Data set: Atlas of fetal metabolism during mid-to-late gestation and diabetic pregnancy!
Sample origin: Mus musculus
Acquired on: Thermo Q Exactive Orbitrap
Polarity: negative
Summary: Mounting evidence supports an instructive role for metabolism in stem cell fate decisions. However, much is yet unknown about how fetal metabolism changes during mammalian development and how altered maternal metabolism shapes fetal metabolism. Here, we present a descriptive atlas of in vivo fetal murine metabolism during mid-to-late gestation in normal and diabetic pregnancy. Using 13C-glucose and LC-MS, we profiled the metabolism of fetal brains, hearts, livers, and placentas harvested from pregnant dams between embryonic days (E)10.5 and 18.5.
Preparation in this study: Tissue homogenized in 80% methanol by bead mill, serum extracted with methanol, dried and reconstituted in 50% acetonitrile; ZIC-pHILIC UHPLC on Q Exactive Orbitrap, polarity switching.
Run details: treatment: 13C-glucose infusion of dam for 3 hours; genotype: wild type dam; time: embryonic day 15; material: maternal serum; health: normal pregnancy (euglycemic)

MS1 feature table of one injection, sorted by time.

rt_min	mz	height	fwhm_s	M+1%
8.86	195.0179	2.2e5	19	-
8.86	194.9127	2.0e5	10	-
8.86	510.8433	1.9e5	28	16
8.86	194.9357	1.8e5	16	-
8.86	412.8676	1.6e5	31	-
8.86	292.9763	1.3e5	16	-
8.86	118.9499	1.3e5	50	-
8.86	96.9621	1.2e5	13	-
8.86	96.9751	1.2e5	19	-
8.86	487.0352	1.1e5	31	-
8.86	194.9524	1.0e5	16	-
8.86	176.9598	7.7e4	16	-
8.86	525.9395	6.8e4	28	-
8.86	194.9074	6.7e4	19	-
8.86	333.0580	6.7e4	19	-
8.86	136.9605	5.7e4	47	-
8.86	585.0113	5.3e4	22	-
8.86	196.8933	5.2e4	19	-
8.86	319.0354	4.4e4	16	-
8.86	705.9593	3.6e4	35	-
8.86	73.2306	3.5e4	13	-
8.91	414.8440	4.0e5	22	-
8.91	158.9237	2.4e5	19	-
8.91	586.8515	2.3e5	16	-
8.91	140.9157	2.0e5	19	-
8.91	624.7980	1.3e5	25	-
8.91	392.9029	1.3e5	16	-
8.91	308.0563	1.2e5	47	-
8.91	496.8607	1.2e5	16	-
8.91	277.0320	1.1e5	19	-
8.91	608.8336	1.1e5	28	-
8.91	684.8280	8.4e4	16	-
8.91	220.8825	8.0e4	19	-
8.91	398.8841	7.4e4	16	-
8.91	122.9053	7.0e4	22	-
8.91	78.9650	6.7e4	19	-
8.91	706.8084	6.5e4	22	-
8.91	722.7760	6.1e4	25	-
8.91	78.9496	6.0e4	19	-
8.91	318.8591	5.6e4	19	-
8.91	238.8931	5.5e4	22	-
8.91	78.9759	5.0e4	16	-
8.91	78.9387	4.8e4	25	-
8.91	526.8216	4.3e4	16	-
8.91	128.9907	4.0e4	16	-
8.91	902.7564	3.3e4	19	-
8.91	151.0383	2.3e4	32	-
8.96	96.9423	4.7e5	31	-
8.96	133.0064	3.7e5	19	-
8.96	510.8577	2.1e5	31	-
8.96	96.9726	1.2e5	25	-
8.96	182.9953	9.0e4	35	-
8.96	163.0233	7.1e4	60	-
8.96	292.8715	6.4e4	16	-
8.96	504.0090	5.5e4	41	-
8.96	341.0862	5.1e4	16	-
8.96	804.7784	4.8e4	19	-
8.96	105.0177	4.6e4	75	-
8.96	180.9505	4.5e4	44	-
8.96	176.9105	4.0e4	16	-
8.96	114.9564	3.0e4	54	-
8.96	246.9604	2.6e4	72	-
8.96	224.9696	2.2e4	13	-
9.01	96.9792	4.4e5	13	-
9.01	96.9579	4.3e5	28	-
9.01	96.9714	3.1e5	28	-
9.01	134.0339	2.2e5	13	-
9.01	238.9758	2.0e5	19	25
9.01	134.0002	1.9e5	12	-
9.01	288.0115	1.9e5	22	-
9.01	134.0568	1.6e5	28	-
9.01	96.9547	1.5e5	25	-
9.01	133.0321	1.5e5	28	-
9.01	720.9350	1.1e5	31	-
9.01	385.9878	9.5e4	22	-
9.01	135.0605	8.5e4	28	-
9.01	278.0303	7.1e4	12	-
9.01	328.9731	6.8e4	19	-
9.01	237.9794	5.5e4	12	-
9.01	428.8543	4.6e4	35	-
9.01	136.0643	4.5e4	25	-
9.01	336.9524	3.9e4	16	-
9.01	916.8879	3.8e4	25	-
9.01	330.8782	3.3e4	41	-
9.01	706.9557	2.9e4	35	-
9.01	249.1486	2.7e4	60	-
9.07	117.0087	4.9e5	22	-
9.07	275.0207	3.6e5	16	-
9.07	71.0123	3.3e5	16	-
9.07	118.0121	2.9e5	22	-
9.07	276.0238	1.8e5	12	-
9.07	129.9985	1.6e5	25	-
9.07	137.0234	9.5e4	25	-
9.07	274.0242	9.2e4	12	-
9.07	818.9122	7.4e4	31	-
9.07	234.0000	6.6e4	19	-
9.07	72.9914	6.1e4	31	-
9.07	72.0156	5.8e4	19	-
9.07	632.7791	5.2e4	38	-
9.07	802.9339	5.0e4	31	-
9.07	295.0037	4.5e4	60	-
9.07	601.9855	3.9e4	35	-
9.07	220.1455	2.6e4	19	-
9.07	273.0393	2.6e4	16	-
9.07	413.8688	2.4e4	19	-
9.12	133.0085	4.4e5	25	-
9.12	314.9041	3.2e5	47	-
9.12	133.0340	1.4e5	31	-
9.12	114.9886	6.1e4	25	-
9.12	168.9893	5.2e4	13	-
9.12	93.0330	4.8e4	88	-
9.12	115.0346	4.8e4	22	-
9.12	458.8508	3.5e4	38	-
9.17	132.9731	5.0e5	16	-
9.17	606.9806	2.6e5	47	23
9.17	510.9920	2.0e5	41	15
9.17	133.9984	1.7e5	19	-
9.17	704.9572	1.5e5	38	-
9.17	133.9761	1.3e5	19	-
9.17	133.0363	1.0e5	12	-
9.17	413.0265	8.9e4	47	-
9.17	534.8022	7.2e4	38	-
9.17	134.9788	6.6e4	25	-
9.17	119.0155	5.4e4	25	-
9.17	136.0047	5.4e4	22	-
9.17	136.0391	5.3e4	25	-
9.17	96.9829	4.9e4	22	-
9.17	406.0325	3.9e4	44	-
9.17	532.8389	3.3e4	19	-
9.17	388.9726	3.2e4	16	-
9.17	276.9696	2.7e4	19	-
9.17	74.0232	2.7e4	31	-
9.17	124.0388	2.5e4	50	-
9.22	254.9122	3.4e5	47	-
9.22	509.0038	3.1e5	47	25
9.22	182.9877	1.3e5	19	-
9.22	349.0200	1.1e5	19	37
9.22	291.1333	7.1e4	12	-
9.22	133.0015	6.8e4	34	-
9.22	293.1341	6.2e4	25	-
9.22	726.9399	4.9e4	31	-
9.22	402.9669	4.7e4	16	-
9.22	644.9397	3.6e4	22	-
9.22	405.1261	3.5e4	16	-
9.22	525.9851	3.3e4	35	-
9.22	308.9908	3.0e4	12	-
9.22	104.0337	2.8e4	44	-
9.22	552.8004	2.4e4	19	-
9.22	308.9672	2.1e4	13	-
9.22	213.0770	2.0e4	19	-
9.22	144.0648	1.8e4	22	-
9.28	304.9903	2.9e5	19	-
9.28	307.1499	2.5e5	22	23
9.28	182.9348	1.5e5	19	-
9.28	183.0288	1.4e5	104	-
9.28	469.0276	8.0e4	19	-
9.28	135.0111	8.0e4	25	-
9.28	132.9992	7.6e4	28	-
9.28	133.0027	7.5e4	28	-
9.28	467.0115	7.0e4	16	-
9.28	335.1560	6.1e4	19	-
9.28	313.1702	6.0e4	16	-
9.28	241.9787	4.3e4	16	-
9.28	346.9917	4.1e4	25	-
9.28	546.9628	3.6e4	13	-
9.28	252.9721	3.5e4	19	-
9.28	272.9463	3.5e4	22	-
9.28	207.0924	3.4e4	16	-
9.28	310.1601	2.9e4	19	-
9.28	741.0652	2.9e4	19	-
9.28	189.0501	2.6e4	19	-
9.28	135.0392	2.3e4	28	-
9.28	95.0037	2.3e4	22	-
9.28	117.0541	2.2e4	22	-
9.28	394.8444	2.2e4	22	-
9.28	272.9229	2.1e4	19	-
9.28	643.0870	2.0e4	19	-
9.28	159.0649	1.8e4	19	-
9.33	216.9270	2.6e5	47	-
9.33	152.9846	2.5e5	19	-
9.33	415.0348	1.2e5	19	-
9.33	258.9768	1.2e5	19	-
9.33	289.1142	1.1e5	16	-
9.33	423.0208	9.5e4	22	-
9.33	628.9633	6.9e4	25	-
9.33	135.0699	5.6e4	25	-
9.33	128.9837	4.9e4	19	-
9.33	210.0235	4.8e4	25	-
9.33	493.9977	4.1e4	16	-
9.33	359.0482	4.1e4	16	-
9.33	413.0150	3.9e4	44	-
9.33	336.8860	3.9e4	19	-
9.33	290.1179	3.8e4	16	-
9.33	434.8621	3.8e4	19	-
9.33	454.8365	3.7e4	28	-
9.33	356.9536	3.7e4	13	-
9.33	448.9870	3.5e4	16	-
9.33	313.0327	3.5e4	19	-
9.33	356.8602	3.3e4	25	-
9.33	426.9121	3.1e4	13	-
